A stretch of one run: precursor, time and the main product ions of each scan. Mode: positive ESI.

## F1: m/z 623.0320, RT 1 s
{"mz": [125.9924,245.9366,248.9831,287.9485,289.9427,290.9268,309.9524,329.9586,331.9525,333.9501,349.9611,351.9626,353.9561,373.9626,393.9710,395.9692,413.9756,415.9705,455.9867,457.9811,475.9920,477.9896,478.9849,540.0065,541.0115,558.0176,559.0210,623.0326],
 "I": [40,34,34,55,80,58,41,39,118,41,35,65,38,49,234,51,148,138,204,64,204,387,45,999,137,356,41,886]}

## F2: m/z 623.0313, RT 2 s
{"mz": [269.9370,287.9458,289.9436,290.9276,291.9376,311.9460,329.9585,331.9545,333.9479,349.9588,351.9582,352.9418,353.9514,373.9664,393.9706,395.9685,413.9749,415.9718,455.9884,457.9846,475.9920,477.9893,478.9840,540.0054,541.0085,558.0167,559.0197,623.0322],
 "I": [39,45,75,39,49,37,43,124,36,34,81,39,53,43,240,47,138,132,191,56,246,398,44,999,118,339,38,876]}

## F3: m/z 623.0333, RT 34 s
{"mz": [245.9351,269.9325,287.9517,289.9411,290.9255,329.9580,331.9532,351.9580,353.9542,373.9629,393.9689,395.9695,413.9737,415.9708,455.9848,457.9855,475.9942,477.9889,478.9847,540.0070,541.0101,558.0154,623.0324],
 "I": [42,38,42,57,37,49,110,77,49,47,215,36,146,133,183,55,212,401,48,999,117,311,990]}

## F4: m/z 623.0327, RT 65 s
{"mz": [125.9919,245.9366,269.9354,287.9460,289.9447,290.9267,291.9361,329.9601,331.9542,351.9620,352.9469,353.9575,373.9674,393.9682,395.9646,411.9798,413.9761,415.9691,455.9875,457.9826,475.9928,477.9879,478.9874,540.0049,541.0082,558.0160,559.0195,623.0321],
 "I": [49,39,57,49,83,53,45,52,128,81,39,47,37,229,40,36,156,148,196,67,250,404,44,999,124,391,39,886]}

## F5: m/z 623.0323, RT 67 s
{"mz": [125.9911,269.9392,287.9476,289.9386,290.9256,291.9395,331.9520,333.9468,349.9619,351.9623,352.9455,353.9536,373.9637,393.9694,395.9643,413.9783,415.9729,416.9629,455.9842,457.9821,475.9951,477.9887,478.9853,540.0048,541.0059,558.0159,559.0227,623.0325],
 "I": [38,41,37,64,46,45,120,37,41,88,43,50,41,216,37,149,131,33,200,63,233,388,51,999,103,349,40,869]}

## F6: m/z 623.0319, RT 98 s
{"mz": [269.9340,287.9465,289.9426,290.9272,291.9363,311.9492,329.9543,331.9500,333.9511,351.9598,352.9447,353.9543,373.9617,393.9703,395.9697,411.9858,413.9768,415.9705,455.9876,457.9825,475.9949,477.9882,478.9823,540.0061,541.0103,558.0182,559.0116,623.0327],
 "I": [48,56,85,49,44,35,51,120,45,94,39,58,43,246,42,38,182,171,248,73,241,408,51,999,132,390,38,973]}

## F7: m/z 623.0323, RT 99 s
{"mz": [125.9917,269.9349,274.9327,287.9488,289.9434,290.9254,291.9386,329.9608,331.9540,349.9667,351.9570,353.9530,373.9620,393.9696,395.9670,413.9747,415.9713,416.9633,455.9861,457.9831,475.9924,477.9889,478.9841,540.0066,541.0085,558.0157,559.0221,623.0314],
 "I": [51,46,48,45,76,49,41,45,126,41,101,54,39,261,55,161,143,36,203,68,268,391,53,999,126,330,48,913]}

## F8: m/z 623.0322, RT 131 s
{"mz": [125.9913,245.9371,269.9371,287.9457,289.9422,290.9287,291.9383,292.9269,309.9530,329.9572,331.9522,333.9469,351.9613,353.9554,393.9695,395.9626,413.9744,415.9734,455.9871,457.9835,475.9944,477.9892,478.9840,540.0047,541.0090,558.0173,559.0175,623.0308],
 "I": [41,39,42,46,78,49,46,37,41,36,122,45,103,53,251,39,95,148,188,77,236,351,50,999,129,317,41,874]}

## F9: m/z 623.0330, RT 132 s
{"mz": [125.9922,269.9354,287.9486,289.9440,291.9402,311.9472,329.9546,331.9535,333.9449,351.9616,352.9425,353.9590,373.9631,391.9716,393.9683,395.9663,413.9761,415.9728,455.9865,457.9877,475.9941,477.9906,478.9806,540.0059,541.0067,558.0167,559.0179,623.0323],
 "I": [36,57,46,70,53,34,45,120,39,81,37,50,43,38,211,42,150,173,206,68,239,364,41,999,130,343,35,862]}

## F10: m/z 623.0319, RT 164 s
{"mz": [125.9912,204.9723,269.9354,287.9472,289.9427,290.9261,291.9350,331.9511,333.9485,349.9624,351.9606,353.9510,373.9622,393.9693,411.9802,413.9758,415.9721,455.9849,457.9860,475.9937,477.9904,478.9887,494.0038,540.0059,541.0081,558.0159,559.0179,623.0316],
 "I": [47,37,51,57,73,43,43,153,37,36,110,40,49,228,35,162,169,202,65,244,414,54,38,999,105,337,58,935]}

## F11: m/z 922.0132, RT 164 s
{"mz": [156.0768,276.1518,301.0709,302.0836,303.0824,436.0510,437.1566,565.9352,658.6477,660.1843,664.5909,677.9568,689.7195,789.9349,790.0014,867.1797,922.0166],
 "I": [10,10,105,16,10,10,9,9,10,9,9,19,9,11,30,9,999]}

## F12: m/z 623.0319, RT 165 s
{"mz": [125.9913,269.9386,287.9497,289.9413,291.9376,329.9597,331.9517,333.9498,351.9588,352.9464,353.9549,373.9638,391.9759,393.9689,395.9667,411.9830,413.9782,415.9725,455.9871,457.9857,475.9920,477.9888,478.9859,540.0054,541.0082,558.0169,559.0203,623.0315],
 "I": [46,45,53,58,36,57,124,54,103,36,60,36,36,211,49,35,167,138,223,69,227,422,56,999,124,345,39,934]}

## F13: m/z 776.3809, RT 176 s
{"mz": [96.0450,132.0823,167.1173,195.1082,215.0703,233.1635,261.1196,261.1562,304.1164,322.1252,344.1664,359.0276,419.1751,498.2137,507.1935,508.2793,516.1431,516.2336,517.1938,517.2321,622.0390],
 "I": [58,65,52,135,56,80,50,113,50,116,54,52,90,56,58,60,63,999,94,337,78]}

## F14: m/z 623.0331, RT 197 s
{"mz": [245.9345,269.9391,287.9477,289.9434,290.9274,291.9396,311.9473,329.9595,331.9529,333.9466,349.9652,351.9583,353.9569,373.9663,393.9692,395.9690,413.9756,415.9734,455.9885,457.9821,475.9920,477.9898,478.9904,540.0056,541.0128,558.0164,559.0197,623.0326],
 "I": [39,44,60,100,38,56,42,43,115,53,43,109,66,43,233,54,165,129,202,70,272,408,50,999,118,332,50,943]}

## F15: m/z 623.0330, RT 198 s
{"mz": [125.9923,269.9378,287.9485,289.9449,290.9251,291.9396,311.9446,329.9559,331.9536,333.9471,351.9590,353.9566,373.9678,393.9703,395.9675,413.9784,414.9614,415.9736,455.9852,457.9836,475.9942,477.9898,478.9876,540.0060,541.0103,558.0182,559.0192,623.0329],
 "I": [42,60,59,74,61,43,52,51,160,46,113,55,58,258,40,168,42,158,247,71,240,451,65,999,126,378,44,926]}

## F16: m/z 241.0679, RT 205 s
{"mz": [99.0417,103.0504,107.0797,118.0698,125.0976,145.0726,155.0676,157.0605,170.0701,172.0871,173.0800,190.1051,191.0222,198.0651,200.0854,202.0456,208.0420,216.0755,217.0806],
 "I": [45,45,52,46,45,206,42,58,172,912,68,67,39,432,93,49,49,999,109]}

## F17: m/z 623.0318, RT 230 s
{"mz": [125.9897,245.9401,267.9428,269.9349,287.9470,289.9412,290.9250,291.9388,329.9601,331.9537,333.9489,351.9606,353.9584,373.9610,393.9693,395.9652,413.9770,415.9728,455.9873,457.9840,475.9930,477.9892,478.9860,539.8900,540.0057,541.0063,558.0170,623.0324],
 "I": [51,37,36,37,54,72,44,39,49,125,46,96,45,44,243,44,164,155,201,72,234,400,42,58,999,127,349,905]}

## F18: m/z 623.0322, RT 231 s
{"mz": [204.9744,269.9389,287.9440,289.9444,291.9361,329.9585,331.9532,333.9510,351.9595,352.9482,353.9550,373.9644,391.9736,393.9716,395.9661,413.9782,415.9713,416.9575,455.9869,457.9814,475.9928,477.9905,478.9861,540.0067,541.0048,558.0178,559.0208,623.0302],
 "I": [44,47,51,70,45,49,146,44,99,47,54,43,42,262,47,192,154,42,192,85,257,397,53,999,125,379,51,987]}

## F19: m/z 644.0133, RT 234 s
{"mz": [132.1015,141.0278,185.1620,199.1464,200.1426,208.0741,213.1130,213.1576,257.1021,283.1258,286.2655,300.1901,312.2297,411.2891,427.2459,481.2060,517.7491,518.2086,536.2408,554.2466,555.2529,556.2160,572.1064,572.2310,572.2552,573.2228,573.2807,644.0121],
 "I": [94,71,167,168,58,55,81,358,55,49,62,105,118,91,51,53,65,51,57,999,168,51,100,237,258,96,65,61]}

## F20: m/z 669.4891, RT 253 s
{"mz": [171.1369,171.1527,185.1627,199.1783,201.1246,211.1434,213.1570,214.1681,227.1415,227.1714,245.1783,310.2083,312.2255,324.2105,324.2371,326.1861,326.2414,327.2498,340.2588,341.2715,411.3167,439.3037,439.3359,558.2563,559.2775,621.9940,622.0259,623.0380],
 "I": [76,97,341,477,102,159,999,196,192,759,89,89,256,100,123,89,738,214,230,85,85,111,139,165,103,296,342,107]}

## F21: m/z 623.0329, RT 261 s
{"mz": [269.9359,287.9467,289.9420,290.9295,291.9358,331.9528,333.9496,351.9606,353.9532,373.9633,393.9693,395.9617,413.9756,415.9712,455.9872,457.9796,475.9923,477.9888,478.9876,540.0057,541.0090,558.0168,559.0201,623.0311],
 "I": [38,43,65,51,43,113,39,91,49,48,204,40,139,144,205,59,220,366,48,999,136,350,44,973]}

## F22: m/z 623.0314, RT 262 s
{"mz": [125.9922,204.9748,287.9460,289.9432,290.9286,291.9370,311.9466,329.9574,331.9522,333.9485,351.9586,353.9550,373.9639,391.9810,393.9697,395.9658,413.9768,415.9742,455.9890,457.9812,475.9925,477.9893,478.9872,540.0058,541.0110,558.0163,559.0186,623.0330],
 "I": [48,41,54,100,47,44,42,45,140,41,94,57,41,40,219,53,172,148,185,73,246,430,52,999,141,343,40,838]}

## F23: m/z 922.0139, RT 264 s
{"mz": [114.0704,166.0341,184.0716,213.1644,244.1070,337.2427,405.2635,462.2607,463.2574,464.2751,480.1563,480.2745,481.2521,481.2775,483.2777,498.2885,499.2672,516.1969,538.2814,539.2921,541.2343,554.2512,560.2046,560.2617,677.9237,789.9927,814.7812,922.0177],
 "I": [14,13,18,20,13,24,26,175,49,30,25,137,30,35,20,25,21,14,20,16,14,19,19,38,16,20,13,999]}

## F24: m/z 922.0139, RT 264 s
{"mz": [126.0222,185.1336,213.1214,303.1993,335.2389,337.2488,355.2297,355.2641,462.2053,462.2648,463.2078,463.2365,463.2755,480.2829,481.2299,481.2776,482.2737,498.2875,499.2546,499.3040,516.2835,517.3097,542.2486,560.2610,570.2075,789.9285,790.0012,922.0139],
 "I": [28,19,19,17,22,34,16,18,21,159,16,17,24,184,31,58,21,34,18,25,17,16,26,17,16,22,31,999]}

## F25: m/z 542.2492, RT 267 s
{"mz": [136.0773,148.0054,149.0030,150.0031,159.0939,159.1195,163.0858,169.0740,175.0926,227.1926,237.1580,268.1154,272.0789,303.9491,331.1211,332.0055,371.1076,393.1419,396.2439,423.6813,485.2579,503.2294,504.2510,504.2912,539.2593,540.2399,542.2504],
 "I": [48,256,71,74,52,56,58,66,56,64,59,50,74,52,47,48,50,48,56,46,50,59,78,49,81,83,999]}

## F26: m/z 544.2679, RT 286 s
{"mz": [99.0573,135.1211,148.0069,184.0719,227.0975,248.0782,250.1765,337.2524,443.3126,465.2810,526.2495,534.7244,536.2585,539.2068,542.2507,544.2666],
 "I": [20,21,22,92,19,22,22,21,21,19,25,22,22,19,52,999]}

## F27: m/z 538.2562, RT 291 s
{"mz": [123.1193,132.1046,146.0962,151.1586,163.1441,164.0131,184.0783,195.1150,205.1499,283.2338,308.9844,375.2306,377.2327,464.2746,484.2039,502.2359,503.2439,519.3246,520.1603,520.2261,522.2473,536.2471,538.2527],
 "I": [50,62,87,51,49,51,82,51,62,71,62,51,64,51,56,148,68,48,100,191,61,79,999]}

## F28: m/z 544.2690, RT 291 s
{"mz": [118.0741,140.0306,140.0701,148.0090,184.0703,185.1244,189.1694,276.8874,295.1120,349.0907,487.2928,527.2318,528.2529,538.2435,542.2556,544.2696],
 "I": [50,41,53,56,114,42,42,45,41,44,49,57,41,43,44,999]}

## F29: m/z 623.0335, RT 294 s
{"mz": [245.9366,269.9389,274.9341,287.9428,289.9442,290.9269,291.9386,311.9473,329.9558,331.9516,333.9503,351.9601,353.9568,373.9612,393.9713,395.9685,413.9767,415.9734,416.9557,455.9875,457.9833,475.9922,477.9888,478.9924,540.0063,541.0060,558.0173,623.0319],
 "I": [37,51,37,52,93,39,51,37,56,123,56,86,43,47,281,55,147,134,46,200,89,239,368,49,999,120,318,843]}

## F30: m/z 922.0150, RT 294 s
{"mz": [184.0776,327.0909,544.2205,544.2745,577.2601,631.2154,651.9169,663.1651,670.1054,675.2545,677.9898,678.9853,679.0389,789.9893,790.9847,922.0173],
 "I": [24,15,18,33,16,13,14,14,14,14,23,13,13,37,14,999]}

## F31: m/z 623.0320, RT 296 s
{"mz": [125.9910,269.9374,287.9476,289.9424,290.9271,291.9421,329.9557,331.9524,349.9669,351.9601,353.9536,373.9662,393.9687,395.9659,411.9788,413.9775,415.9699,455.9866,457.9851,475.9951,477.9874,478.9825,540.0059,541.0064,558.0172,559.0173,623.0333],
 "I": [42,41,56,72,52,44,42,115,36,91,38,43,232,55,41,150,141,186,71,224,389,61,999,120,336,40,968]}

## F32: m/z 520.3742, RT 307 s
{"mz": [128.0833,142.1273,142.9443,146.0436,146.0935,147.0927,148.0037,156.0664,159.1146,161.1328,163.0099,175.1439,184.0378,184.0719,185.0742,203.0413,203.1838,240.1604,255.2183,337.2730,339.2726,357.2580,431.2716,459.2238,466.2863,467.2687,486.2715,520.3701],
 "I": [27,28,22,56,999,90,80,22,30,33,21,28,46,308,21,21,25,21,22,24,23,36,29,31,34,41,45,412]}

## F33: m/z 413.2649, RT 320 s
{"mz": [119.0966,120.0900,121.1048,136.9019,159.1067,163.0275,163.1045,169.0962,176.0571,184.0770,185.1265,210.1526,211.0646,281.1881,298.1598,337.2492,338.2535,343.1876,355.2637,356.2607,357.2667,374.2855,411.2270,411.2607,413.2603],
 "I": [41,42,74,44,53,55,42,48,44,75,57,41,43,74,44,61,60,65,81,74,65,51,65,67,999]}

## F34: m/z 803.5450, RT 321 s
{"mz": [137.1342,146.9844,184.0728,247.1701,355.2659,356.2690,362.9410,373.2662,391.2719,392.2940,411.2431,413.2654,414.2641,415.2872,426.2780,447.2309,471.1842,528.2814,544.2551,599.5085,621.4736,622.4643,622.4857,671.3789,704.1487],
 "I": [54,86,842,57,322,57,55,155,95,61,163,999,282,55,61,75,59,86,61,106,123,56,86,54,55]}

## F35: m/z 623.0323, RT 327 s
{"mz": [247.9293,269.9402,274.9300,289.9431,290.9233,291.9326,331.9509,333.9503,351.9584,353.9528,391.9737,393.9706,395.9649,413.9773,415.9684,455.9862,457.9872,475.9926,477.9893,478.9862,540.0053,541.0077,558.0158,623.0320],
 "I": [37,44,43,77,35,41,130,44,70,56,39,251,42,146,119,223,57,211,377,51,986,116,303,999]}

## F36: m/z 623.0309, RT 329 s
{"mz": [287.9446,289.9443,290.9271,291.9402,292.9196,309.9530,322.2719,323.2740,329.9520,331.9506,351.9598,353.9568,391.9791,393.9703,395.9706,413.9759,415.9743,416.9589,455.9867,457.9810,475.9929,477.9874,478.9901,540.0043,541.0107,558.0176,559.0181,623.0311],
 "I": [40,59,43,45,42,40,283,69,46,96,85,37,33,208,37,119,109,37,187,59,213,332,37,999,111,318,40,840]}

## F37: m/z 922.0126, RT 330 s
{"mz": [140.0671,184.0749,195.1146,224.8468,252.2685,254.2859,282.2784,283.2740,300.2652,300.2885,317.2191,355.2704,365.3251,383.3357,384.3360,401.3325,413.2536,436.3387,436.3844,437.3739,441.3409,442.3373,561.2749,677.9965,778.9677,789.9968,833.4827,922.0134],
 "I": [33,34,22,27,82,28,552,105,31,41,21,26,38,67,23,42,26,23,39,32,51,26,29,32,22,89,22,999]}

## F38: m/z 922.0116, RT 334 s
{"mz": [95.0919,140.0626,164.9236,184.0765,282.2684,301.1429,357.2699,365.3116,383.3248,413.2301,415.2812,436.3825,447.2042,449.2549,481.3047,491.2879,493.2073,495.2218,496.2270,497.2062,527.2831,527.3273,530.1542,530.2017,530.2647,665.4011,789.9764,922.0186],
 "I": [34,47,26,31,54,25,66,33,31,35,48,35,27,28,28,35,34,149,62,26,26,26,28,26,36,30,28,999]}

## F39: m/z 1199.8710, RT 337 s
{"mz": [357.2773,358.2803,415.2793,416.2832,417.2871,433.2918,434.2941,807.5756,808.5805],
 "I": [70,25,999,260,40,207,54,53,28]}

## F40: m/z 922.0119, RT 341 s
{"mz": [134.9902,135.0063,171.0699,184.0745,282.2778,285.0173,300.2985,302.3482,319.2322,397.8767,415.2693,431.2393,444.3515,491.1966,495.2273,496.2239,497.2261,527.3155,547.2091,619.2780,701.3158,789.9717,804.5452,890.0269,922.0104],
 "I": [23,20,22,31,25,22,21,22,22,21,25,28,21,22,126,24,23,36,27,20,21,33,23,20,999]}

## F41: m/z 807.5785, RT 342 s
{"mz": [125.0002,146.9791,184.0727,185.0751,290.2135,357.2789,358.2559,358.2890,413.1568,413.2098,413.2690,414.2665,415.1986,415.2782,416.2356,416.2892,417.2772,433.2284,433.2881,434.2935,621.4743,622.4898,623.4805,623.5250,745.4868,747.4706,804.5392,805.5164],
 "I": [90,106,810,93,32,52,31,49,52,87,709,211,70,999,51,236,54,34,182,145,79,84,40,31,45,38,56,36]}

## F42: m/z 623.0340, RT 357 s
{"mz": [247.9305,269.9391,287.9507,289.9438,291.9421,309.9504,329.9633,331.9551,333.9476,351.9610,353.9562,371.9689,373.9577,393.9688,413.9761,415.9703,416.9657,455.9841,457.9800,475.9917,476.9901,477.9887,478.9791,540.0056,541.0124,558.0124,559.0139,623.0325],
 "I": [40,57,67,62,52,40,56,107,43,78,60,45,47,253,168,132,52,222,79,216,44,400,68,999,151,319,38,811]}

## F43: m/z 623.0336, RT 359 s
{"mz": [184.0769,204.9761,269.9362,287.9433,289.9444,290.9267,291.9392,309.9553,329.9553,331.9492,349.9617,351.9549,353.9461,373.9661,393.9677,413.9740,415.9720,416.9655,455.9852,457.9846,475.9880,477.9905,478.9808,540.0070,541.0114,558.0190,559.0233,623.0323],
 "I": [44,42,64,51,85,76,55,53,41,136,49,82,62,49,248,189,138,46,242,83,279,457,65,999,142,374,46,890]}

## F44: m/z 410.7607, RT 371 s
{"mz": [101.0605,124.9985,137.0836,145.0896,161.1339,163.0082,175.1106,184.0698,185.0547,215.1867,275.2350,313.2520,325.1231,331.2157,339.2172,343.1254,343.1956,344.2006,345.2010,350.6912,355.2606,357.2786,361.1557,361.2095,362.2021,371.2712,379.2075],
 "I": [83,111,62,55,63,54,52,282,74,78,55,69,52,90,83,61,999,149,108,62,114,50,86,319,179,50,61]}

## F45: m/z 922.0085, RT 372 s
{"mz": [146.9805,184.0677,214.0880,240.1005,303.2216,433.2480,478.2572,542.5031,602.2506,613.3711,621.4880,725.5508,798.5566,804.5384,805.5478,922.0167],
 "I": [34,147,34,33,34,32,96,52,41,33,49,51,33,92,58,999]}

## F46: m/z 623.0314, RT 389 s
{"mz": [125.9898,184.0733,269.9346,287.9444,289.9430,290.9225,309.9524,329.9564,331.9525,351.9580,353.9560,373.9651,393.9695,395.9551,413.9736,414.9599,415.9679,416.9700,455.9877,457.9870,475.9976,477.9853,478.9747,540.0064,541.0075,558.0139,559.0264,623.0335],
 "I": [41,49,51,43,71,60,42,59,121,95,63,35,261,36,142,41,133,41,164,75,199,426,58,999,106,308,46,886]}

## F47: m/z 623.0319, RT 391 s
{"mz": [184.0695,269.9417,287.9397,289.9433,290.9162,331.9538,333.9454,349.9690,351.9572,352.9429,353.9456,373.9617,391.9812,393.9693,395.9617,413.9703,415.9717,416.9590,455.9820,457.9807,475.9878,477.9845,478.9947,540.0071,541.0163,558.0138,559.0287,623.0342],
 "I": [53,43,65,130,46,152,51,46,132,57,44,57,54,239,44,171,136,56,169,51,259,391,67,999,128,378,47,959]}

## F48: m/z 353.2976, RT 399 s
{"mz": [125.0005,184.0725,185.0719,256.2470,264.2679,265.2731],
 "I": [51,999,49,28,439,106]}

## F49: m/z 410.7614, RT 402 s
{"mz": [109.1046,127.0089,146.9822,155.0112,163.0161,175.1570,181.0064,181.0349,184.0721,185.0765,216.9863,241.0562,248.1557,258.0370,264.2460,264.2659,265.2779,313.2729,331.2030,340.2223,343.1199,343.1909,344.2005,357.2384,361.2044,362.2045,363.2102,384.2074],
 "I": [41,41,35,45,176,36,35,51,297,52,43,55,38,51,38,51,96,57,62,43,47,999,229,38,397,127,49,47]}

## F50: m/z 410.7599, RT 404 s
{"mz": [119.0865,124.9970,137.1238,148.0119,155.0081,163.0156,172.9720,181.0249,184.0728,185.0685,202.0237,204.1773,216.9592,216.9819,258.0310,264.2683,265.2594,281.1037,305.1476,318.1235,331.1864,343.1114,343.1910,344.2003,345.2014,361.2058,362.1975,384.2071],
 "I": [62,251,55,69,55,285,53,68,506,107,53,66,52,130,54,76,66,61,52,58,54,53,999,435,52,715,122,63]}

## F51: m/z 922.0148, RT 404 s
{"mz": [104.1034,146.9737,159.0666,184.0705,301.1375,332.9815,364.2546,435.1759,460.2499,467.2680,484.2601,496.2535,570.2717,598.1566,621.4432,621.4925,745.4794,746.4679,746.5245,789.9089,804.5410,805.5583,806.5515,905.5751,920.4971,922.0187],
 "I": [144,93,47,370,139,47,48,50,56,51,47,82,47,47,80,151,106,63,70,49,248,111,141,61,50,999]}

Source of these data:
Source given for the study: animalia
Mass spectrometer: maXis
Preparation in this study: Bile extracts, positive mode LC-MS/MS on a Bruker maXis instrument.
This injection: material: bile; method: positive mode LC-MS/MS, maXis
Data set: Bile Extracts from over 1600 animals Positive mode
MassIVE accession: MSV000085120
